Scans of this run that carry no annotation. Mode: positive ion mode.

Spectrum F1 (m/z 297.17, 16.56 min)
279.096:999 251.124:232 261.185:147 269.100:115 237.035:112 297.167:95 255.128:72 253.086:68 239.031:62 279.984:57 223.087:43 233.095:42 265.264:35 241.165:33 215.046:28 243.051:28 267.212:26 211.060:26

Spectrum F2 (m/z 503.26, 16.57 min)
485.103:999 467.193:228 441.157:213 457.284:156 486.003:134 439.096:68 375.176:63 468.199:61 459.259:58 440.013:47 421.332:44 449.228:39 415.169:36 442.243:35 442.854:32 472.958:31 484.215:31 471.202:28

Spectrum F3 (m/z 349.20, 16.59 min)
331.060:999 313.143:152 303.144:148 289.124:81 285.093:51 180.128:39 331.946:37 287.150:37 293.079:37 305.237:33 321.184:33 271.059:29 179.022:27 269.157:25 304.241:23 219.158:22 317.087:22 275.162:20

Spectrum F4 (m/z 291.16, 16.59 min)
273.064:999 245.133:228 255.051:165 263.176:81 231.055:78 217.054:67 247.140:64 229.122:60 249.057:59 227.171:53 203.120:48 235.064:45 248.048:44 186.974:33 259.156:32 201.184:30 233.162:29 219.005:29

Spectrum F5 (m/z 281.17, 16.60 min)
263.058:999 245.059:181 235.209:173 221.206:130 237.140:97 253.176:71 239.219:63 207.195:59 249.062:48 219.196:41 264.003:38 225.186:36 238.206:36 223.213:34 201.019:32 217.013:30 247.154:29 124.987:29

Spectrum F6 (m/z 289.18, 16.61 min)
271.085:999 233.127:230 243.110:199 229.127:151 150.916:145 261.064:136 253.091:130 245.098:98 247.050:81 231.008:67 215.044:63 227.182:52 225.167:46 175.048:42 213.096:36 257.012:34 187.152:26 185.171:26

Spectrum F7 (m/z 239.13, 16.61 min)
179.052:999 220.881:589 193.018:52 211.104:48 197.156:46 181.051:26 175.036:22 163.012:22

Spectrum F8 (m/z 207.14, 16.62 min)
165.018:999 188.994:520 179.134:136 147.032:135 161.039:125 149.087:83 171.002:71 137.079:64 151.132:51 122.987:50 190.108:43 192.093:37 163.195:31 121.127:26 147.971:24

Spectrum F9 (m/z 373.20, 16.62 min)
355.077:999 337.119:201 327.097:147 329.196:107 356.200:62 313.146:57 345.183:56 267.193:46 328.225:43 299.198:41 311.230:36 295.126:35 341.276:34 354.182:33 245.062:30 308.920:29 289.101:27 312.273:26

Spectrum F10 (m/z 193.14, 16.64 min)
119.925:999 118.947:668 174.979:225 151.042:62 165.018:54 147.030:37 176.107:23 100.091:22

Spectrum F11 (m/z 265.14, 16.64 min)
247.057:999 219.118:215 205.078:195 229.057:101 237.087:63 203.081:62 221.153:62 223.010:43 201.063:41 248.066:31 191.181:30 180.984:27 187.214:26 250.186:25 207.075:23 185.019:22 209.120:22 177.221:21

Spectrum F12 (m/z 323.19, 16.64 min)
305.092:999 277.086:167 287.074:141 259.145:90 263.134:82 295.228:59 291.138:50 221.152:49 279.156:38 249.089:37 217.129:36 261.069:33 251.220:30 269.211:28 219.144:26 234.914:23 233.135:23 281.246:23

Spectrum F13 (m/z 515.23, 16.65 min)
497.093:999 479.120:210 387.179:142 469.197:127 498.086:77 452.987:76 496.429:60 471.241:59 470.239:56 451.093:43 455.127:42 427.290:41 416.235:37 452.076:36 371.093:31 480.325:30 370.068:29 369.170:29

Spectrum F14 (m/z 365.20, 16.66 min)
347.063:999 319.060:129 329.123:119 347.999:49 301.121:44 305.133:40 320.255:38 321.117:38 303.135:32 311.141:29 333.145:27 346.162:23 287.063:21

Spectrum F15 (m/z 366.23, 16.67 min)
348.118:999 349.026:694 331.096:201 321.118:200 330.272:169 347.125:135 320.196:86 303.132:81 306.120:63 338.170:37 319.692:36 329.225:35 285.102:34 305.032:30 322.219:30 253.168:28 334.200:27 284.250:26

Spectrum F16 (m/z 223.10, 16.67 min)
205.017:999 148.948:760 138.974:197 177.037:166 195.128:128 181.111:114 163.072:93 165.037:54 187.090:50 167.016:48 204.135:44 202.156:37 162.048:35 151.074:35 179.064:33 85.046:33 95.121:32 120.907:32

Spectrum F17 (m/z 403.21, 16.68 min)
385.062:999 357.073:199 367.100:196 359.244:111 385.874:86 343.111:80 375.212:73 339.106:57 275.195:54 358.274:49 331.211:49 393.948:48 362.121:46 321.001:46 341.122:37 276.071:30 349.065:29 347.419:23

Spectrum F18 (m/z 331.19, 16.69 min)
313.126:999 203.101:336 285.175:222 295.085:102 267.167:71 271.227:55 287.173:53 269.144:49 303.081:47 253.259:41 273.055:40 299.007:38 289.021:36 277.234:32 227.130:31 191.102:29 229.016:29 257.074:28

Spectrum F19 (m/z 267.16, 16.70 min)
249.109:999 225.154:133 221.082:117 231.094:113 235.262:79 250.064:65 239.113:60 207.052:57 223.100:48 211.111:43 209.167:37 179.086:33 119.043:29 203.109:28 175.076:26 183.222:23 193.014:22

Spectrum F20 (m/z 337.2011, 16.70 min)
320.184:999 321.033:596 236.120:583 306.167:265 235.131:240 292.044:148 303.145:130 293.099:118 208.128:107 302.197:99 151.056:94 275.123:87 278.171:73 274.187:62 151.986:61 249.053:58 296.936:55 288.281:55

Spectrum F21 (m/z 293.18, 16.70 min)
275.092:999 247.222:172 257.068:133 233.007:92 239.049:80 265.040:78 229.208:72 219.140:66 276.088:58 249.119:55 251.051:52 261.275:41 231.105:37 220.146:36 237.088:33 274.186:33 235.144:30 205.207:28

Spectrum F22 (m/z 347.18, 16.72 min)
329.063:999 311.156:192 301.062:183 287.098:69 283.239:59 291.154:47 303.071:47 319.122:45 293.107:40 285.209:39 289.263:35 273.033:33 269.192:33 259.063:28 330.113:28 314.900:26 275.135:25 217.076:21

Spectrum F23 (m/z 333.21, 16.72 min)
315.078:999 287.116:165 297.100:163 269.091:81 272.999:75 304.946:54 275.145:39 255.026:38 300.943:35 279.147:30 316.122:27 271.158:26 291.215:23 289.263:22 259.040:22 177.077:22 251.087:22 303.077:22

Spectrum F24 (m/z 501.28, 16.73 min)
483.087:999 465.109:208 455.096:166 457.190:162 484.036:144 373.119:114 441.281:66 419.076:60 374.109:57 439.106:53 469.156:50 421.304:46 427.181:39 473.248:38 446.839:33 425.160:30 471.291:26 423.085:25

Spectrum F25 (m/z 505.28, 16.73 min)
487.108:999 469.130:279 459.179:123 461.276:79 441.134:78 487.763:74 445.124:60 469.972:58 423.226:58 443.405:57 451.287:50 488.460:43 377.259:37 429.051:35 359.273:34 405.473:32 495.720:31 460.225:30

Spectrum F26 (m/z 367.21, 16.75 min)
349.078:999 321.027:150 331.146:116 350.119:97 323.081:55 332.074:47 307.102:47 313.174:35 303.266:33 322.194:32 309.049:30 253.176:25 221.010:23 317.148:23 339.190:23 325.159:23

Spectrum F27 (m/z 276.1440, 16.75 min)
258.069:999 134.040:517 180.011:306 230.129:266 259.021:197 233.012:130 248.151:119 234.207:117 216.053:110 240.269:103 261.152:101 217.004:77 220.232:70 205.806:53 244.093:51 232.237:50 212.138:48 166.017:47

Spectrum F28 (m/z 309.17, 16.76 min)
291.049:999 263.081:171 273.069:160 245.066:90 249.133:87 290.150:85 277.169:55 265.097:52 281.080:51 235.035:47 247.116:44 180.993:42 221.040:39 251.073:39 267.090:37 231.069:35 233.179:30 262.179:28

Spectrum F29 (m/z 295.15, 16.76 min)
277.121:999 249.097:195 259.101:167 267.100:85 235.114:82 276.042:80 252.938:73 111.093:69 251.087:64 263.212:53 221.141:51 231.204:46 278.002:36 233.097:34 239.203:30 223.159:29 217.194:28 236.968:25

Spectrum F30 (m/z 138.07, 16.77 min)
95.950:999 119.933:217 109.958:164 120.848:98 68.983:94 81.973:69 110.981:42 95.121:42

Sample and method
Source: Spheciospongia vesparium
Acquired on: 7T LTQ FT Ultra, Thermo Fisher Scientific
Study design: Dissolved organic matter in reef seawater was profiled to test how sponge metabolism changes its composition. Seawater entering (inhalant) and exiting (exhalent) two Caribbean sponge species was compared with off reef seawater.
Treatment: inhalant reef water
Setting: near-shore hard bottom reef
Material: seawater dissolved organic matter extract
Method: reverse phase LC, positive ESI, FT-ICR
Data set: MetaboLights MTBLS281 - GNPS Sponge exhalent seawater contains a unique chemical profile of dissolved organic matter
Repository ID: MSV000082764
